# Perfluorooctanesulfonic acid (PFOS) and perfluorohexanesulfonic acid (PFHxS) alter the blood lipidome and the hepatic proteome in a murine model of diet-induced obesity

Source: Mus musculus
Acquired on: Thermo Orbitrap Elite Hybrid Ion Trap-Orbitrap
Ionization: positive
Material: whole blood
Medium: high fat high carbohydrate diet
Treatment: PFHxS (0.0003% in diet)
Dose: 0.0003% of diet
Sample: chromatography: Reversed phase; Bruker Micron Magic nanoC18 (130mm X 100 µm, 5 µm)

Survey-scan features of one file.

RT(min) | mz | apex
36.93 | 685.471 | 2.2e3
36.93 | 641.445 | 2.0e3
36.93 | 431.261 | 1.9e3
36.93 | 834.578 | 1.9e3
36.93 | 657.364 | 1.8e3
36.93 | 441.282 | 1.5e3
36.98 | 395.063 | 1.7e4
36.98 | 619.401 | 5.5e3
36.98 | 575.375 | 5.3e3
36.98 | 707.453 | 4.8e3
36.98 | 790.556 | 4.0e3
36.98 | 389.267 | 2.7e3
36.98 | 494.184 | 1.9e3
36.98 | 478.293 | 1.7e3
36.98 | 523.114 | 1.5e3
36.98 | 550.385 | 1.4e3
37.11 | 399.123 | 1.7e4
37.11 | 399.058 | 1.5e4
37.11 | 365.229 | 4.1e3
37.11 | 546.079 | 2.1e3
37.11 | 371.240 | 2.0e3
37.11 | 470.087 | 1.4e3
37.18 | 430.389 | 3.6e4
37.18 | 427.118 | 3.6e4
37.18 | 431.069 | 1.2e4
37.18 | 451.321 | 6.7e3
37.18 | 365.284 | 5.5e3
37.18 | 401.341 | 3.6e3
37.18 | 433.047 | 3.3e3
37.18 | 417.017 | 3.2e3
37.18 | 453.209 | 2.8e3
37.18 | 403.282 | 2.6e3
37.18 | 473.303 | 2.6e3
37.18 | 455.313 | 2.1e3
37.18 | 680.392 | 2.1e3
37.18 | 552.225 | 2.0e3
37.18 | 570.236 | 1.8e3
37.18 | 455.350 | 1.8e3
37.18 | 360.066 | 1.6e3
37.18 | 389.305 | 1.5e3
37.18 | 625.390 | 1.5e3
37.18 | 741.477 | 1.5e3
37.18 | 379.299 | 1.5e3
37.18 | 406.350 | 1.5e3
37.18 | 585.374 | 1.5e3
37.18 | 547.076 | 1.3e3
37.26 | 365.320 | 1.7e3
37.26 | 408.204 | 1.2e3
37.29 | 788.616 | 2.1e3
37.29 | 522.118 | 1.6e3
37.29 | 507.065 | 1.4e3
37.29 | 382.045 | 1.3e3
37.33 | 443.277 | 5.0e3
37.33 | 465.127 | 4.8e3
37.33 | 756.550 | 4.1e3
37.33 | 780.549 | 3.7e3
37.33 | 566.070 | 2.4e3
37.33 | 564.107 | 2.2e3
37.33 | 473.057 | 2.0e3
37.33 | 369.261 | 2.0e3
37.33 | 421.256 | 1.8e3
37.33 | 381.298 | 1.7e3
37.33 | 655.313 | 1.4e3
37.33 | 697.451 | 1.4e3
37.33 | 557.173 | 1.3e3
37.37 | 381.280 | 1.8e4
37.37 | 471.060 | 1.1e4
37.37 | 374.326 | 1.0e4
37.37 | 372.311 | 9.9e3
37.37 | 431.392 | 7.2e3
37.37 | 785.587 | 4.0e3
37.37 | 389.251 | 3.5e3
37.37 | 570.545 | 3.4e3
37.37 | 606.552 | 3.4e3
37.37 | 603.533 | 3.3e3
37.37 | 383.295 | 2.9e3
37.37 | 804.549 | 2.8e3
37.37 | 485.360 | 2.6e3
37.37 | 508.366 | 2.1e3
37.37 | 754.614 | 2.1e3
37.37 | 487.278 | 1.9e3
37.37 | 806.567 | 1.8e3
37.37 | 398.082 | 1.7e3
37.37 | 810.556 | 1.7e3
37.37 | 403.018 | 1.6e3
37.37 | 501.077 | 1.2e3
37.43 | 375.250 | 2.3e3
37.43 | 385.293 | 2.0e3
37.43 | 363.289 | 2.0e3
37.43 | 529.349 | 1.3e3
37.49 | 435.199 | 2.0e3
37.49 | 409.133 | 1.7e3
37.49 | 367.085 | 1.3e3
37.51 | 609.323 | 3.8e3
37.54 | 353.041 | 8.5e3
37.54 | 605.548 | 7.2e3
37.54 | 593.156 | 5.0e3
37.54 | 382.283 | 3.2e3
37.54 | 757.553 | 2.9e3
37.54 | 369.279 | 2.8e3
37.54 | 373.314 | 2.5e3
37.54 | 399.046 | 2.4e3
37.54 | 381.226 | 1.7e3
37.54 | 474.076 | 1.3e3
37.54 | 395.353 | 1.3e3
37.54 | 411.289 | 1.1e3
37.61 | 603.263 | 2.4e4
37.61 | 427.089 | 1.7e3
37.69 | 379.122 | 7.1e3
37.69 | 398.327 | 6.1e3
37.69 | 577.517 | 5.6e3
37.69 | 419.277 | 4.8e3
37.69 | 507.328 | 4.7e3
37.69 | 531.117 | 4.7e3
37.69 | 463.303 | 4.5e3
37.69 | 678.476 | 4.2e3
37.69 | 722.503 | 4.0e3
37.69 | 634.450 | 3.9e3
37.69 | 432.368 | 3.6e3
37.69 | 590.424 | 3.6e3
37.69 | 639.406 | 3.4e3
37.69 | 439.089 | 3.1e3
37.69 | 683.431 | 2.8e3
37.69 | 727.458 | 2.2e3
37.69 | 441.104 | 1.8e3
37.69 | 720.407 | 1.5e3
37.69 | 571.549 | 1.2e3
37.75 | 810.599 | 2.2e4
37.75 | 415.282 | 1.8e4
37.75 | 546.352 | 1.2e4
37.75 | 685.303 | 1.1e4
37.75 | 784.585 | 8.9e3
37.75 | 786.599 | 8.4e3
37.75 | 746.604 | 8.1e3
37.75 | 703.573 | 7.0e3
37.75 | 808.583 | 5.9e3
37.75 | 702.211 | 4.8e3
37.75 | 753.611 | 4.6e3
37.75 | 551.354 | 3.9e3
37.75 | 369.240 | 3.8e3
37.75 | 595.380 | 3.3e3
37.75 | 720.588 | 3.3e3
37.75 | 479.351 | 3.1e3
37.75 | 738.645 | 3.1e3
37.75 | 469.081 | 2.8e3
37.75 | 731.604 | 2.7e3
37.75 | 550.386 | 1.9e3
37.75 | 811.666 | 1.9e3
37.75 | 546.398 | 1.8e3
37.75 | 549.056 | 1.7e3
37.75 | 661.450 | 1.5e3
37.75 | 604.536 | 1.5e3
37.75 | 835.602 | 1.4e3
37.82 | 816.573 | 1.9e3
37.82 | 445.313 | 1.6e3
37.87 | 507.363 | 1.2e4
37.87 | 393.261 | 5.4e3
37.87 | 472.060 | 2.9e3
37.87 | 578.521 | 2.8e3
37.87 | 774.599 | 2.1e3
37.87 | 489.113 | 1.7e3
37.87 | 772.620 | 1.3e3
37.94 | 401.267 | 2.7e3
37.94 | 399.039 | 2.0e3
37.94 | 458.099 | 1.8e3
38.02 | 430.888 | 8.9e3
38.02 | 432.885 | 7.9e3
38.02 | 834.599 | 2.6e3
38.02 | 669.402 | 1.9e3
38.02 | 713.930 | 1.7e3
38.02 | 527.663 | 1.7e3
38.02 | 609.987 | 1.4e3
38.02 | 675.940 | 1.1e3
38.07 | 377.353 | 2.9e3
38.07 | 367.245 | 2.1e3
38.07 | 622.899 | 1.9e3
38.09 | 395.364 | 3.4e4
38.09 | 549.073 | 1.5e3
38.09 | 363.251 | 1.3e3
38.13 | 457.099 | 6.4e3
38.13 | 491.035 | 3.7e3
38.13 | 427.204 | 3.2e3
38.13 | 383.026 | 2.3e3
38.13 | 689.440 | 2.2e3
38.13 | 457.044 | 1.8e3
38.13 | 363.289 | 1.6e3
38.13 | 774.563 | 1.5e3
38.18 | 812.503 | 2.5e3
38.18 | 699.909 | 2.0e3
38.18 | 667.426 | 2.0e3
38.18 | 788.520 | 1.9e3
38.18 | 769.478 | 1.9e3
38.18 | 542.338 | 1.6e3
38.20 | 680.926 | 9.4e3
38.20 | 677.394 | 4.1e3
38.20 | 503.148 | 3.2e3
38.20 | 655.882 | 2.6e3
38.20 | 611.354 | 2.2e3
38.20 | 776.990 | 2.0e3
38.20 | 669.904 | 1.6e3
